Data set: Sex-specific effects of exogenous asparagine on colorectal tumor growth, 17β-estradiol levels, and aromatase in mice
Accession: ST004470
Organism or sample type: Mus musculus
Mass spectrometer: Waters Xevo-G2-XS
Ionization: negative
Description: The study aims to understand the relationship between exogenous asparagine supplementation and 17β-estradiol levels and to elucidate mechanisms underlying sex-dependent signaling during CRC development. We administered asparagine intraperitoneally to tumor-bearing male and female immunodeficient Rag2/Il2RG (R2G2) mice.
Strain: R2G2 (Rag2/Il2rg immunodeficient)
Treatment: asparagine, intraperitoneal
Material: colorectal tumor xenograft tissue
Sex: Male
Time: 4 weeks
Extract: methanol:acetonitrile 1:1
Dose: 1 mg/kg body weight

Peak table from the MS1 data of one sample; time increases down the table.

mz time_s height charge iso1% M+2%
823.540 73 1.9e3 1 52 -
716.487 73 1.6e3 - - -
787.510 73 1.4e3 - - -
943.533 73 1.3e3 - - -
820.514 74 2.6e3 - - -
1006.778 74 2.6e3 - - -
989.769 74 1.7e3 - - -
962.752 74 1.6e3 - - -
967.786 74 1.1e3 - - -
305.248 74 1.1e3 - - -
726.503 74 4.0e3 - - -
905.618 74 2.5e3 - - -
415.222 74 2.0e3 - - -
243.043 74 1.5e3 - - -
784.540 74 1.3e3 1 71 -
83.049 74 1.3e3 - - -
953.739 74 1.1e3 - - -
960.739 74 2.4e3 - - -
757.554 74 1.5e3 - - -
964.769 74 2.3e3 - - -
789.520 74 1.8e3 - - -
794.508 75 1.1e4 - - -
125.034 75 9.3e3 - - -
792.491 75 8.3e3 - - -
906.627 75 3.3e3 - - -
391.223 75 3.2e3 - - -
405.275 75 2.0e3 - - -
1008.793 75 1.8e3 1 67 -
939.757 75 1.6e3 1 60 -
389.207 75 1.4e3 - - -
666.598 75 1.3e3 - - -
807.518 75 1.3e3 - - -
892.626 75 1.3e3 - - -
176.011 75 8.8e3 1 8 -
942.536 75 2.2e3 - - -
702.509 75 1.9e3 - - -
716.497 75 1.8e3 - - -
115.038 75 1.4e3 - - -
992.797 75 1.1e3 - - -
650.638 75 1.1e3 - - -
1098.826 75 1.1e3 1 80 -
334.258 76 4.7e3 - - -
280.235 76 2.3e3 - - -
820.521 76 2.3e3 - - -
979.752 76 1.4e3 - - -
937.739 76 1.3e3 - - -
711.473 76 1.1e3 - - -
116.927 76 4.3e3 - - -
756.552 76 3.2e3 - - -
708.648 76 2.7e3 - - -
876.585 76 1.6e3 - - -
893.580 76 1.4e3 - - -
991.785 76 1.1e3 - - -
701.504 76 2.6e3 - - -
988.766 76 2.4e3 - - -
147.028 76 1.8e3 - - -
966.780 76 1.6e3 - - -
835.555 76 1.3e3 - - -
815.506 76 1.1e3 - - -
158.059 77 6.6e3 - - -
239.164 77 3.3e3 - - -
285.096 77 3.3e3 - - -
238.035 77 1.7e3 - - -
1032.792 77 1.2e3 - - -
824.601 77 1.1e3 - - -
751.511 77 1.9e3 - - -
952.731 77 1.7e3 - - -
770.518 77 1.2e4 - - -
742.507 77 6.2e3 - - -
241.179 77 6.1e3 - - -
243.193 77 2.8e3 - - -
883.534 77 1.3e3 - - -
744.545 78 1.0e4 - - -
978.747 78 2.2e3 - - -
807.528 78 1.3e3 - - -
701.516 78 2.4e3 - - -
936.736 78 1.8e3 - - -
822.539 78 1.6e3 - - -
790.533 78 1.6e3 - - -
327.218 78 1.5e3 - - -
955.751 78 1.4e3 - - -
172.103 78 1.4e3 - - -
990.791 78 1.2e3 - - -
1010.752 78 1.1e3 - - -
877.588 78 1.1e3 - - -
377.243 78 3.5e3 - - -
716.507 78 1.9e3 - - -
828.654 78 1.7e3 1 57 -
763.520 78 1.6e3 - - -
962.763 78 1.4e3 - - -
174.057 78 1.3e3 - - -
953.739 78 1.1e3 - - -
232.027 79 2.2e3 - - -
730.529 79 2.0e3 - - -
206.011 79 1.8e3 - - -
791.526 79 1.2e3 - - -
801.560 79 5.3e3 - - -
789.512 79 1.8e3 - - -
725.991 79 1.5e3 - - -
280.235 79 2.0e3 - - -
